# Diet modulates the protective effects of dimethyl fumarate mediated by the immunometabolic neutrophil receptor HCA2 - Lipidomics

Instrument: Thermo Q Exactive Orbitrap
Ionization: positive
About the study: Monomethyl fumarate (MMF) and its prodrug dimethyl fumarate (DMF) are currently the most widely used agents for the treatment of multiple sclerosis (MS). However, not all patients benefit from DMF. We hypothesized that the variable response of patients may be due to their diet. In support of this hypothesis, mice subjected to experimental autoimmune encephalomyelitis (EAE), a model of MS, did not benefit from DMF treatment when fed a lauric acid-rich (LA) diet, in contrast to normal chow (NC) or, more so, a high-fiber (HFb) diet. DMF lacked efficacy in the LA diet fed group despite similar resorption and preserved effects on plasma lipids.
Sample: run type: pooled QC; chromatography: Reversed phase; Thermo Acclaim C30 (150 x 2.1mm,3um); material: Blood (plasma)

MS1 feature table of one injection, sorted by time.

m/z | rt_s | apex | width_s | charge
1131.316 | 1066 | 5.4e5 | 8 | -
591.571 | 1066 | 3.3e5 | 13 | -
817.629 | 1066 | 3.0e5 | 9 | -
698.642 | 1066 | 2.3e5 | 8 | -
626.608 | 1066 | 2.2e5 | 10 | -
1408.179 | 1067 | 6.9e6 | 13 | 1
1434.196 | 1067 | 3.0e6 | 9 | 1
605.548 | 1067 | 1.8e6 | 9 | 1
549.487 | 1067 | 9.4e5 | 9 | 1
1324.158 | 1067 | 7.7e5 | 9 | 1
620.633 | 1067 | 5.3e5 | 8 | 1
1380.241 | 1067 | 4.4e5 | 7 | 1
565.554 | 1067 | 3.9e5 | 9 | 1
1350.171 | 1067 | 3.8e5 | 7 | -
1456.259 | 1067 | 2.8e5 | 7 | -
1028.804 | 1067 | 2.5e5 | 8 | 1
600.592 | 1067 | 2.2e5 | 9 | -
1460.212 | 1069 | 5.7e6 | 7 | 1
757.574 | 1069 | 5.2e6 | 10 | 1
523.472 | 1069 | 1.3e6 | 10 | 1
778.665 | 1069 | 7.2e5 | 10 | 1
809.587 | 1069 | 6.3e5 | 12 | -
777.672 | 1069 | 5.8e5 | 7 | -
764.671 | 1069 | 5.4e5 | 38 | 1
719.618 | 1069 | 4.6e5 | 7 | 1
945.563 | 1069 | 2.9e5 | 7 | 1
1013.551 | 1069 | 2.6e5 | 12 | -
786.660 | 1071 | 1.8e6 | 12 | 1
791.616 | 1071 | 1.6e6 | 12 | 1
547.472 | 1071 | 8.6e5 | 12 | 1
1391.240 | 1075 | 4.4e6 | 9 | 1
830.698 | 1075 | 2.1e6 | 25 | 1
1339.208 | 1075 | 1.1e6 | 11 | 1
683.595 | 1075 | 5.7e5 | 11 | -
682.671 | 1075 | 4.3e5 | 11 | 1
804.684 | 1075 | 4.0e5 | 23 | 1
964.740 | 1075 | 3.5e5 | 13 | 1
704.652 | 1075 | 3.4e5 | 13 | 1
852.681 | 1075 | 2.7e5 | 20 | 1
969.695 | 1075 | 2.6e5 | 15 | 1
650.645 | 1077 | 1.2e7 | 10 | 1
1322.265 | 1077 | 5.5e6 | 10 | 1
614.624 | 1077 | 2.7e6 | 10 | 1
880.716 | 1077 | 1.2e6 | 20 | 1
688.601 | 1077 | 8.3e5 | 11 | 1
1365.224 | 1077 | 7.8e5 | 13 | 1
1417.255 | 1077 | 6.6e5 | 8 | 1
709.695 | 1077 | 4.0e5 | 10 | 1
602.623 | 1077 | 3.3e5 | 13 | 1
264.268 | 1077 | 2.9e5 | 10 | -
884.711 | 1077 | 2.9e5 | 18 | 1
708.698 | 1077 | 2.2e5 | 7 | -
1020.714 | 1077 | 2.2e5 | 7 | -
762.662 | 1080 | 3.0e6 | 31 | 1
922.758 | 1080 | 1.1e6 | 18 | -
601.520 | 1080 | 5.6e5 | 15 | 1
917.795 | 1080 | 5.1e5 | 17 | -
575.504 | 1080 | 5.1e5 | 16 | 1
735.569 | 1080 | 4.5e5 | 18 | -
958.751 | 1080 | 2.9e5 | 11 | 1
963.708 | 1080 | 2.9e5 | 11 | -
767.617 | 1082 | 3.0e6 | 26 | 1
895.737 | 1082 | 2.3e6 | 37 | 1
1443.272 | 1082 | 6.1e5 | 8 | 1
870.728 | 1082 | 4.9e5 | 39 | -
862.710 | 1082 | 3.5e5 | 8 | 1
887.676 | 1082 | 2.9e5 | 12 | -
788.678 | 1084 | 8.0e6 | 9 | 1
793.633 | 1084 | 7.4e6 | 9 | 1
917.721 | 1084 | 2.5e6 | 20 | 1
891.705 | 1084 | 1.8e6 | 13 | 1
912.766 | 1084 | 1.6e6 | 20 | 1
657.580 | 1084 | 1.2e6 | 9 | 1
599.504 | 1084 | 9.5e5 | 11 | 1
699.597 | 1084 | 7.7e5 | 10 | 1
809.609 | 1084 | 7.5e5 | 9 | -
721.579 | 1084 | 7.3e5 | 10 | 1
843.734 | 1084 | 7.0e5 | 17 | 1
491.410 | 1084 | 6.3e5 | 9 | 1
893.665 | 1084 | 3.6e5 | 16 | 1
771.651 | 1084 | 3.5e5 | 9 | 1
888.710 | 1084 | 3.4e5 | 16 | 1
652.625 | 1084 | 2.7e5 | 9 | 1
933.696 | 1084 | 2.5e5 | 20 | 1
617.588 | 1084 | 2.5e5 | 16 | 1
978.791 | 1084 | 2.2e5 | 13 | 1
846.696 | 1086 | 1.2e6 | 22 | 1
886.751 | 1086 | 1.1e6 | 13 | 1
837.656 | 1086 | 5.6e5 | 10 | 1
1128.859 | 1086 | 2.4e5 | 20 | 1
711.570 | 1088 | 1.7e6 | 18 | 1
703.586 | 1089 | 3.9e6 | 11 | 1
698.631 | 1089 | 2.7e6 | 11 | 1
872.711 | 1089 | 2.0e6 | 21 | 1
481.426 | 1089 | 6.6e5 | 11 | 1
719.560 | 1089 | 3.0e5 | 9 | 1
507.442 | 1089 | 2.9e5 | 11 | 1
863.673 | 1089 | 2.3e5 | 28 | 1
817.634 | 1090 | 4.2e6 | 9 | 1
812.678 | 1090 | 3.8e6 | 11 | 1
729.602 | 1090 | 1.7e6 | 11 | 1
724.646 | 1090 | 1.3e6 | 11 | 1
833.608 | 1090 | 5.9e5 | 9 | 1
1068.352 | 1092 | 1.9e6 | 9 | 1
843.649 | 1092 | 5.7e5 | 14 | 1
940.742 | 1095 | 3.7e6 | 12 | 1
945.696 | 1095 | 3.0e6 | 12 | 1
920.741 | 1095 | 1.4e6 | 12 | -
995.712 | 1095 | 1.4e6 | 11 | 1
889.769 | 1095 | 8.3e5 | 17 | -
838.693 | 1095 | 6.6e5 | 16 | 1
919.681 | 1095 | 5.8e5 | 13 | 1
1202.337 | 1095 | 5.8e5 | 9 | 1
961.670 | 1095 | 5.3e5 | 11 | 1
1014.790 | 1095 | 5.1e5 | 12 | 1
1036.770 | 1095 | 3.0e5 | 11 | 1
858.722 | 1095 | 3.0e5 | 23 | 1
943.740 | 1095 | 2.4e5 | 42 | 1
1011.685 | 1095 | 2.4e5 | 11 | 1
990.754 | 1097 | 1.5e6 | 13 | 1
1040.768 | 1097 | 7.1e5 | 11 | 1
1045.727 | 1097 | 6.1e5 | 9 | 1
914.725 | 1097 | 5.5e5 | 15 | 1
674.643 | 1100 | 3.7e6 | 11 | 1
652.661 | 1100 | 3.2e6 | 11 | 1
934.750 | 1100 | 1.1e6 | 13 | 1
939.705 | 1100 | 1.0e6 | 13 | -
846.732 | 1100 | 7.2e5 | 9 | 1
634.650 | 1100 | 6.9e5 | 11 | 1
622.650 | 1100 | 5.1e5 | 11 | -
806.739 | 1100 | 2.8e5 | 9 | 1
644.632 | 1100 | 2.2e5 | 9 | -
864.708 | 1101 | 3.8e6 | 10 | 1
869.664 | 1101 | 2.8e6 | 12 | 1
1612.234 | 1101 | 2.2e6 | 7 | 1
869.722 | 1101 | 8.5e5 | 44 | -
881.759 | 1101 | 8.4e5 | 32 | -
1469.264 | 1101 | 5.2e5 | 6 | 1
645.488 | 1101 | 4.6e5 | 7 | 1
840.683 | 1101 | 4.4e5 | 7 | 1
867.706 | 1101 | 4.2e5 | 17 | 1
891.784 | 1101 | 4.0e5 | 20 | -
750.662 | 1101 | 3.3e5 | 17 | 1
755.617 | 1101 | 3.2e5 | 19 | 1
862.750 | 1101 | 3.2e5 | 15 | 1
763.605 | 1101 | 3.2e5 | 7 | 1
885.638 | 1101 | 3.1e5 | 15 | 1
535.378 | 1101 | 3.0e5 | 7 | -
696.687 | 1101 | 2.7e5 | 17 | 1
577.425 | 1101 | 2.5e5 | 7 | -
699.535 | 1101 | 2.3e5 | 7 | -
599.555 | 1101 | 2.3e5 | 7 | -
1665.288 | 1101 | 2.1e5 | 7 | -
833.584 | 1103 | 3.1e6 | 12 | 1
854.677 | 1103 | 2.0e6 | 7 | 1
855.745 | 1103 | 9.1e5 | 29 | 1
853.682 | 1103 | 8.5e5 | 10 | -
713.550 | 1103 | 7.5e5 | 7 | 1
777.619 | 1103 | 6.5e5 | 7 | 1
671.504 | 1103 | 3.8e5 | 7 | 1
603.441 | 1103 | 3.6e5 | 7 | 1
829.728 | 1103 | 3.4e5 | 12 | 1
817.694 | 1103 | 3.2e5 | 16 | 1
659.504 | 1103 | 2.9e5 | 10 | -
817.549 | 1103 | 2.7e5 | 7 | 1
739.567 | 1103 | 2.7e5 | 7 | -
1607.276 | 1103 | 2.3e5 | 7 | 1
660.507 | 1103 | 2.2e5 | 7 | -
941.805 | 1106 | 5.0e5 | 13 | -
967.819 | 1107 | 9.6e5 | 20 | 1
884.736 | 1107 | 2.8e5 | 16 | 1
1481.263 | 1107 | 2.3e5 | 10 | 1
889.688 | 1107 | 2.1e5 | 13 | -
686.643 | 1109 | 2.5e6 | 9 | 1
646.650 | 1109 | 1.3e6 | 12 | 1
687.569 | 1109 | 9.3e5 | 14 | 1
990.791 | 1109 | 7.5e5 | 15 | 1
664.661 | 1109 | 5.8e5 | 12 | 1
908.735 | 1109 | 5.3e5 | 27 | 1
1012.770 | 1109 | 4.5e5 | 9 | 1
913.692 | 1109 | 4.0e5 | 7 | -
1034.754 | 1109 | 3.1e5 | 7 | 1
947.767 | 1109 | 3.0e5 | 9 | 1
788.676 | 1112 | 4.9e6 | 15 | 1
793.632 | 1112 | 4.8e6 | 10 | 1
921.695 | 1112 | 3.8e6 | 11 | 1
987.684 | 1112 | 2.1e6 | 9 | 1
820.651 | 1112 | 6.4e5 | 9 | -
809.608 | 1112 | 4.4e5 | 7 | -
771.650 | 1112 | 2.2e5 | 9 | -
895.679 | 1113 | 4.1e6 | 9 | 1
1021.726 | 1113 | 2.2e6 | 6 | 1
933.907 | 1113 | 1.0e6 | 9 | -
915.702 | 1113 | 6.8e5 | 6 | -
937.668 | 1113 | 4.9e5 | 20 | -
890.723 | 1116 | 7.1e6 | 15 | 1
1016.768 | 1116 | 3.8e6 | 9 | 1
1667.321 | 1116 | 1.4e6 | 15 | -
859.698 | 1116 | 1.3e6 | 12 | 1
910.749 | 1116 | 1.3e6 | 12 | 1
1666.322 | 1116 | 7.9e5 | 12 | -
1459.286 | 1118 | 1.0e7 | 11 | 1
733.574 | 1118 | 9.2e6 | 14 | 1
916.739 | 1118 | 9.0e6 | 20 | 1
759.589 | 1118 | 6.9e6 | 14 | 1
785.586 | 1118 | 3.6e6 | 11 | 1
721.634 | 1118 | 3.0e6 | 8 | 1
1428.183 | 1118 | 2.8e6 | 11 | 1
888.765 | 1118 | 2.3e6 | 19 | 1
1454.199 | 1118 | 2.2e6 | 11 | 1
811.601 | 1118 | 2.0e6 | 14 | 1
754.665 | 1118 | 1.6e6 | 14 | 1
1480.208 | 1118 | 1.4e6 | 11 | 1
854.744 | 1118 | 1.4e6 | 11 | -
921.564 | 1118 | 1.4e6 | 11 | 1
989.550 | 1118 | 1.3e6 | 14 | -
894.725 | 1118 | 1.0e6 | 9 | -
1506.216 | 1118 | 9.2e5 | 11 | -
802.576 | 1118 | 9.1e5 | 14 | -
853.576 | 1118 | 8.8e5 | 14 | -
775.558 | 1118 | 8.3e5 | 14 | -
892.794 | 1118 | 8.2e5 | 15 | 1
960.764 | 1118 | 7.5e5 | 17 | 1
1057.536 | 1118 | 6.6e5 | 11 | -
947.580 | 1118 | 5.8e5 | 14 | -
840.706 | 1121 | 1.2e7 | 11 | 1
493.425 | 1121 | 8.9e6 | 11 | 1
549.487 | 1121 | 6.9e6 | 11 | 1
914.780 | 1121 | 3.1e6 | 14 | 1
845.662 | 1121 | 3.0e6 | 17 | 1
753.672 | 1121 | 2.3e6 | 14 | -
1144.365 | 1121 | 1.8e6 | 11 | -
780.682 | 1121 | 1.3e6 | 11 | 1
779.688 | 1121 | 1.3e6 | 11 | -
1142.369 | 1121 | 1.2e6 | 11 | -
1354.201 | 1121 | 1.2e6 | 17 | 1
717.533 | 1121 | 9.9e5 | 14 | 1
1566.286 | 1121 | 9.0e5 | 17 | 1
918.811 | 1121 | 8.8e5 | 24 | 1
857.758 | 1121 | 4.2e5 | 20 | -
615.498 | 1121 | 2.5e5 | 19 | -
524.476 | 1124 | 2.3e6 | 8 | -
897.750 | 1124 | 1.4e6 | 26 | 1
1594.308 | 1124 | 1.2e6 | 11 | -
465.393 | 1124 | 1.2e6 | 11 | -
1618.313 | 1124 | 1.2e6 | 17 | -
871.734 | 1124 | 9.1e5 | 19 | 1
1540.272 | 1124 | 7.5e5 | 17 | 1
338.341 | 1124 | 2.6e5 | 23 | -
547.471 | 1127 | 1.2e7 | 14 | 1
1490.257 | 1127 | 7.9e6 | 11 | 1
577.519 | 1127 | 1.3e6 | 14 | 1
1592.301 | 1127 | 1.2e6 | 19 | -
884.735 | 1127 | 1.0e6 | 11 | 1
597.487 | 1127 | 8.5e5 | 19 | -
923.765 | 1127 | 8.1e5 | 35 | 1
411.346 | 1127 | 7.3e5 | 11 | -
889.690 | 1127 | 5.3e5 | 16 | -
863.674 | 1127 | 4.2e5 | 11 | -
519.440 | 1129 | 1.0e7 | 23 | 1
1516.273 | 1129 | 4.6e6 | 11 | 1
785.606 | 1129 | 3.4e6 | 8 | -
814.691 | 1129 | 2.7e6 | 23 | 1
1694.350 | 1129 | 2.3e6 | 8 | 1
601.518 | 1129 | 1.9e6 | 19 | 1
819.646 | 1129 | 1.8e6 | 11 | 1
636.665 | 1129 | 1.6e6 | 8 | 1
1642.319 | 1129 | 1.4e6 | 14 | 1
1744.367 | 1129 | 1.2e6 | 8 | 1
647.502 | 1129 | 1.0e6 | 11 | 1
1693.338 | 1129 | 1.0e6 | 19 | -
1720.363 | 1129 | 9.2e5 | 11 | -
1668.333 | 1129 | 7.6e5 | 11 | 1
1380.222 | 1129 | 6.1e5 | 14 | -
1156.887 | 1129 | 5.1e5 | 20 | -
551.503 | 1129 | 5.1e5 | 11 | -
654.638 | 1129 | 3.6e5 | 16 | -
862.748 | 1129 | 3.6e5 | 11 | 1
1130.871 | 1129 | 3.3e5 | 13 | -
986.782 | 1129 | 3.1e5 | 11 | -
552.506 | 1129 | 3.0e5 | 11 | -
1013.698 | 1132 | 3.3e6 | 11 | 1
963.683 | 1132 | 2.9e6 | 13 | 1
1542.288 | 1132 | 1.8e6 | 13 | 1
575.503 | 1132 | 1.6e6 | 19 | 1
633.579 | 1132 | 1.6e6 | 11 | 1
491.409 | 1132 | 1.5e6 | 11 | 1
659.594 | 1132 | 1.1e6 | 13 | 1
984.775 | 1132 | 9.4e5 | 11 | -
1873.434 | 1132 | 5.7e5 | 13 | -
812.623 | 1132 | 5.7e5 | 11 | -
904.739 | 1132 | 5.3e5 | 25 | 1
773.665 | 1132 | 4.4e5 | 11 | -
1042.786 | 1132 | 4.3e5 | 16 | -
685.552 | 1132 | 3.9e5 | 16 | 1
832.714 | 1132 | 3.3e5 | 33 | -
909.694 | 1132 | 3.0e5 | 20 | 1
1568.304 | 1135 | 1.8e6 | 13 | 1
1796.398 | 1135 | 5.0e5 | 12 | 1
941.802 | 1135 | 2.2e5 | 28 | -
599.503 | 1137 | 6.3e6 | 12 | 1
1620.337 | 1137 | 6.3e6 | 10 | 1
837.636 | 1137 | 5.8e6 | 9 | 1
799.681 | 1137 | 4.3e6 | 9 | 1
1746.379 | 1137 | 1.5e6 | 13 | 1
1595.325 | 1137 | 1.2e6 | 13 | 1
1697.367 | 1137 | 1.1e6 | 20 | -
889.651 | 1137 | 9.5e5 | 9 | 1
1671.352 | 1137 | 7.1e5 | 23 | -
1615.382 | 1137 | 4.0e5 | 7 | -
934.758 | 1137 | 3.5e5 | 31 | -
858.729 | 1140 | 1.5e6 | 17 | 1
711.569 | 1140 | 1.0e6 | 12 | -
857.733 | 1140 | 6.4e5 | 9 | -
864.765 | 1140 | 4.9e5 | 20 | -
700.657 | 1140 | 4.9e5 | 12 | -
1025.625 | 1140 | 4.7e5 | 9 | -
660.665 | 1140 | 2.6e5 | 14 | -
870.724 | 1140 | 2.2e5 | 15 | -
936.765 | 1142 | 1.3e6 | 14 | 1
941.721 | 1142 | 1.1e6 | 9 | -
871.678 | 1144 | 4.8e6 | 28 | 1
1216.387 | 1144 | 9.2e5 | 12 | 1
1350.372 | 1144 | 7.5e5 | 9 | 1
887.652 | 1144 | 4.3e5 | 25 | 1
1106.872 | 1144 | 3.4e5 | 23 | 1
1530.290 | 1144 | 2.9e5 | 12 | 1
859.679 | 1144 | 2.7e5 | 25 | -
444.929 | 1144 | 2.6e5 | 25 | -
840.707 | 1147 | 9.4e6 | 12 | 1
866.723 | 1147 | 9.0e6 | 31 | 1
726.660 | 1147 | 5.6e6 | 12 | 1
845.662 | 1147 | 4.6e6 | 12 | 1
731.616 | 1147 | 4.4e6 | 12 | 1
752.676 | 1147 | 3.8e6 | 12 | 1
757.631 | 1147 | 2.3e6 | 15 | 1
509.456 | 1147 | 1.2e6 | 12 | 1
1772.399 | 1147 | 1.2e6 | 10 | 1
1722.381 | 1147 | 9.1e5 | 17 | 1
935.709 | 1147 | 6.4e5 | 15 | 1
535.472 | 1147 | 5.8e5 | 10 | -
854.723 | 1147 | 5.5e5 | 36 | 1
481.425 | 1147 | 5.3e5 | 12 | -
865.689 | 1147 | 5.3e5 | 12 | -
1633.337 | 1147 | 5.2e5 | 8 | -
1684.360 | 1147 | 4.6e5 | 13 | 1
1822.412 | 1147 | 3.9e5 | 7 | 1
671.503 | 1147 | 3.8e5 | 11 | -
507.440 | 1147 | 3.7e5 | 12 | -
861.637 | 1147 | 3.5e5 | 10 | -
689.584 | 1147 | 3.4e5 | 17 | 1
861.738 | 1147 | 2.4e5 | 28 | -
1159.906 | 1147 | 2.1e5 | 20 | -
566.888 | 1147 | 2.1e5 | 28 | -
675.589 | 1147 | 2.1e5 | 12 | -
989.698 | 1149 | 7.2e6 | 12 | 1
1874.445 | 1149 | 3.0e6 | 11 | 1
1010.791 | 1149 | 2.7e6 | 11 | 1
1018.782 | 1149 | 2.5e6 | 11 | 1
1924.459 | 1149 | 2.1e6 | 11 | 1
901.728 | 1149 | 1.5e6 | 11 | -
960.776 | 1149 | 1.4e6 | 16 | 1
922.763 | 1149 | 1.4e6 | 21 | -
1009.796 | 1149 | 1.1e6 | 11 | -
1023.741 | 1149 | 1.1e6 | 13 | 1
930.754 | 1149 | 1.1e6 | 15 | 1
735.568 | 1149 | 1.0e6 | 21 | 1
917.799 | 1149 | 9.0e5 | 31 | -
1798.409 | 1149 | 8.7e5 | 15 | 1
730.613 | 1149 | 8.6e5 | 16 | -
621.487 | 1149 | 8.3e5 | 18 | 1
1041.714 | 1149 | 7.3e5 | 13 | 1
959.782 | 1149 | 7.0e5 | 21 | -
1044.798 | 1149 | 5.7e5 | 19 | 1
1177.687 | 1149 | 4.8e5 | 11 | -
838.748 | 1149 | 3.0e5 | 12 | -
1049.757 | 1149 | 2.3e5 | 12 | -
1132.887 | 1152 | 6.9e5 | 23 | 1
1848.427 | 1152 | 4.4e5 | 15 | 1
863.651 | 1152 | 4.0e5 | 23 | 1
836.734 | 1152 | 3.2e5 | 13 | -
1820.471 | 1152 | 2.6e5 | 11 | -
810.717 | 1152 | 2.3e5 | 11 | -
897.694 | 1155 | 1.2e7 | 13 | 1
847.678 | 1155 | 6.5e6 | 27 | 1
939.683 | 1155 | 4.1e6 | 19 | 1
1824.427 | 1155 | 2.0e6 | 16 | 1
889.669 | 1155 | 1.3e6 | 14 | 1
913.668 | 1155 | 1.2e6 | 28 | 1
571.472 | 1155 | 1.1e6 | 16 | 1
1127.672 | 1155 | 4.3e5 | 16 | -
910.759 | 1155 | 3.9e5 | 16 | -
899.765 | 1155 | 2.6e5 | 13 | -
912.765 | 1157 | 2.1e6 | 16 | 1
778.691 | 1157 | 1.9e6 | 19 | 1
804.707 | 1157 | 1.2e6 | 32 | 1
783.647 | 1157 | 1.1e6 | 16 | 1
809.662 | 1157 | 6.7e5 | 13 | -
887.755 | 1157 | 6.2e5 | 13 | -
891.706 | 1157 | 6.2e5 | 19 | -
